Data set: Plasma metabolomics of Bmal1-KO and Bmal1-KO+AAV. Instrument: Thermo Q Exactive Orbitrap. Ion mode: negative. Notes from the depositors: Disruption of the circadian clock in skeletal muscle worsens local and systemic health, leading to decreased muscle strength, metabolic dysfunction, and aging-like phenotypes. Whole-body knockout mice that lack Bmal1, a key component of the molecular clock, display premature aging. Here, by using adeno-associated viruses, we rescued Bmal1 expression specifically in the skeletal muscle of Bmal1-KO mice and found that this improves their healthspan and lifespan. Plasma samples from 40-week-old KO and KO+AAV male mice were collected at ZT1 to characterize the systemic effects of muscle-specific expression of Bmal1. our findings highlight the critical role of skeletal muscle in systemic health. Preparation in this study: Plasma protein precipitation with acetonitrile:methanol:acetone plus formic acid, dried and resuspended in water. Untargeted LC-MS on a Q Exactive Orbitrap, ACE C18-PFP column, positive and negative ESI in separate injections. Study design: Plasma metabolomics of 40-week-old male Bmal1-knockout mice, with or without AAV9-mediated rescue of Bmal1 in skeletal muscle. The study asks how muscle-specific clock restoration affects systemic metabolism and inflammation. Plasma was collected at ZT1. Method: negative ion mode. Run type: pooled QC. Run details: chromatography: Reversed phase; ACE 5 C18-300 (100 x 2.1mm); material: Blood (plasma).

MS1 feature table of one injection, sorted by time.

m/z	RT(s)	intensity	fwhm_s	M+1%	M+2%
175.061	469	8.3e4	3	-	-
643.290	469	7.3e4	1	-	-
513.134	469	7.1e4	1	-	-
245.103	469	6.1e4	1	-	-
205.798	469	1.8e5	2	-	-
887.354	469	6.6e4	1	-	-
133.014	469	6.6e4	1	-	-
132.079	469	5.8e4	2	-	-
448.146	469	5.4e4	2	-	-
206.354	469	5.2e4	2	-	-
184.991	469	4.5e4	4	-	-
231.088	469	3.1e4	2	-	-
134.036	469	2.0e4	5	-	-
155.071	469	1.3e5	3	-	-
88.003	469	1.0e5	14	-	-
199.062	469	1.0e5	3	-	-
189.076	469	9.4e4	4	-	-
113.024	469	7.4e4	154	-	-
154.063	469	7.1e4	3	-	-
662.266	469	6.0e4	1	-	-
340.080	469	5.1e4	4	-	-
407.172	469	4.2e4	2	-	-
429.154	469	2.2e4	2	-	-
155.035	469	2.1e4	3	-	-
99.045	469	1.9e4	2	-	-
161.045	469	7.0e4	45	-	-
213.076	469	4.4e4	4	-	-
320.082	470	1.3e5	2	-	-
103.003	470	7.6e4	1	-	-
500.160	470	7.3e4	3	38	23
119.035	470	5.4e4	5	-	-
141.055	470	4.4e4	2	-	-
215.055	470	3.9e4	1	-	-
123.020	470	3.5e4	3	-	-
491.204	470	2.0e4	1	-	-
131.035	470	1.4e5	4	-	-
261.041	470	6.2e4	2	-	-
380.066	470	5.7e4	2	-	-
493.150	470	5.6e4	2	-	-
93.007	470	4.9e4	129	-	-
147.066	470	4.4e4	2	-	-
217.108	470	4.0e4	2	-	-
139.003	470	3.9e4	4	-	-
215.001	470	2.6e4	1	-	-
153.019	470	2.5e4	3	-	-
141.019	470	2.2e4	6	-	-
173.082	470	1.2e5	3	-	-
172.958	470	1.0e5	1	-	-
187.098	470	8.7e4	2	-	-
393.034	470	7.8e4	1	-	-
296.070	470	7.7e4	2	-	-
332.047	470	6.3e4	2	-	-
162.982	470	5.2e4	71	-	-
189.112	470	4.5e4	1	-	-
420.018	470	4.5e4	1	-	-
351.023	470	3.6e4	1	-	-
136.051	470	3.6e4	14	-	-
102.019	470	3.1e4	5	-	-
255.087	470	3.1e4	3	-	-
96.009	470	3.0e4	1	-	-
137.035	470	2.9e4	11	-	-
107.025	470	2.9e4	13	-	-
326.059	470	2.8e4	1	-	-
519.152	470	2.8e4	1	-	-
169.051	470	2.7e4	7	-	-
360.040	470	2.6e4	2	-	-
495.147	470	2.4e4	2	-	-
185.044	470	2.4e4	10	-	-
733.273	470	2.3e4	1	-	-
145.930	470	2.3e4	1	-	-
140.047	470	2.2e4	10	-	-
303.091	470	2.2e4	1	-	-
259.118	470	2.1e4	1	-	-
565.149	470	2.0e4	1	-	-
404.046	470	6.3e4	2	-	-
175.097	470	3.2e4	2	-	-
388.068	470	2.5e4	2	-	-
133.051	470	2.5e4	2	-	-
322.069	470	2.5e4	2	-	-
113.061	470	2.2e4	1	-	-
571.166	470	5.6e4	2	31	-
339.056	470	4.7e4	2	-	-
119.947	470	3.0e4	53	-	-
358.050	470	3.0e4	2	-	-
304.099	470	2.5e4	1	-	-
321.084	470	2.3e4	3	-	-
123.009	470	2.1e4	40	-	-
410.063	471	1.2e5	2	17	-
318.115	471	4.9e4	1	-	-
113.035	471	2.6e4	14	-	-
316.099	471	2.5e4	1	-	-
639.153	471	2.1e4	1	-	-
171.986	471	1.9e4	1	-	-
174.002	471	5.2e4	2	-	-
241.070	471	3.2e4	3	-	-
154.996	471	3.0e4	52	-	-
146.983	471	2.3e4	9	-	-
472.034	471	2.3e4	2	-	-
339.166	471	2.1e4	2	-	-
185.006	471	2.1e4	4	-	-
222.984	471	2.0e4	2	-	-
199.022	471	1.9e4	1	-	-
400.034	471	1.8e4	2	-	-
152.978	471	1.1e5	53	-	-
103.040	471	6.8e4	141	-	-
224.999	471	5.8e4	2	-	-
173.072	471	5.3e4	2	-	-
478.050	471	4.3e4	3	17	-
201.038	471	2.2e4	2	-	-
546.037	471	2.1e4	4	-	-
171.028	471	1.9e4	53	-	-
142.996	472	5.1e4	52	-	-
127.051	472	2.3e4	19	-	-
84.990	472	4.2e4	52	-	-
127.015	472	2.4e4	53	-	-
134.865	473	1.1e5	136	-	-
132.868	473	1.2e5	120	-	-
235.926	473	4.4e4	52	-	-
96.960	474	4.4e4	3	-	-
136.863	474	4.1e4	53	-	-
225.008	477	2.7e4	2	-	-
292.086	477	2.7e4	3	-	-
164.957	479	2.9e4	52	-	-
170.944	480	4.2e4	52	-	-
198.936	481	8.3e4	53	-	-
96.960	481	4.8e4	8	-	-
83.036	481	3.9e4	24	-	-
171.020	482	1.0e5	3	10	-
215.994	482	2.0e4	1	-	-
271.068	483	3.6e4	3	-	-
261.039	483	3.1e4	3	-	-
203.092	483	3.9e4	5	7	-
92.007	484	8.5e4	15	-	-
181.048	484	6.4e4	10	9	-
206.972	485	8.8e4	53	6	-
129.976	485	1.5e5	52	-	-
207.051	485	2.9e4	53	-	-
113.989	485	1.5e5	553	-	-
228.960	485	1.1e5	3	6	37
256.955	485	1.1e5	3	6	-
122.025	485	7.1e4	3	-	-
96.960	485	5.0e4	14	-	-
306.937	485	3.8e4	2	-	-
183.066	485	3.2e4	18	-	-
210.949	485	2.1e4	2	-	-
143.071	486	5.7e4	54	-	-
158.082	486	3.7e4	3	-	-
167.035	486	2.2e4	17	-	-
233.103	486	2.1e4	4	-	-
150.983	486	1.1e5	53	-	-
88.988	486	5.8e4	9	-	-
245.093	487	4.3e4	3	-	-
469.065	488	3.7e4	3	21	-
148.949	488	2.6e4	51	-	-
161.035	488	2.4e4	3	-	-
426.216	488	2.5e4	2	-	-
427.221	488	2.2e4	3	22	-
137.024	488	9.3e4	8	-	-
92.006	489	8.3e4	1	-	-
99.008	489	3.1e4	49	-	-
172.096	490	2.9e4	3	-	-
203.129	490	2.1e4	4	-	-
92.007	490	8.3e4	6	-	-
217.108	491	2.4e4	5	-	-
313.080	491	2.7e4	2	22	-
245.093	492	1.7e5	2	15	-
164.927	494	7.5e4	52	-	-
335.113	494	2.0e4	3	-	-
267.125	495	9.5e4	3	17	-
93.007	495	3.8e4	18	-	-
166.924	496	2.6e4	52	-	-
181.976	496	2.5e4	51	-	-
588.897	496	2.8e4	47	-	-
239.053	496	2.6e4	22	10	-
426.190	496	2.5e4	2	40	-
127.076	497	6.1e4	18	-	-
180.899	498	6.5e4	1	-	-
170.871	498	5.8e4	1	-	-
136.910	498	3.3e4	1	-	-
92.928	498	2.0e4	25	-	-
182.896	498	1.9e4	1	-	-
92.007	498	8.3e4	5	-	-
286.088	498	5.2e4	2	18	-
283.069	498	5.2e4	2	16	-
277.038	498	4.2e4	2	8	-
88.988	498	3.9e4	17	-	-
195.066	498	2.7e4	10	-	-
158.082	499	3.3e4	3	-	-
203.092	499	3.7e4	5	-	-
210.089	499	2.2e4	6	-	-
378.918	500	5.5e4	50	-	-
197.082	501	9.2e4	5	11	-
96.969	501	7.6e4	30	-	-
211.060	501	2.0e4	37	-	-
295.120	502	5.3e4	3	21	-
187.061	502	2.3e4	7	-	-
183.092	502	9.3e4	2	13	-
327.021	502	7.1e4	3	16	-
227.082	502	6.2e4	2	17	-
96.960	503	3.7e4	12	-	-
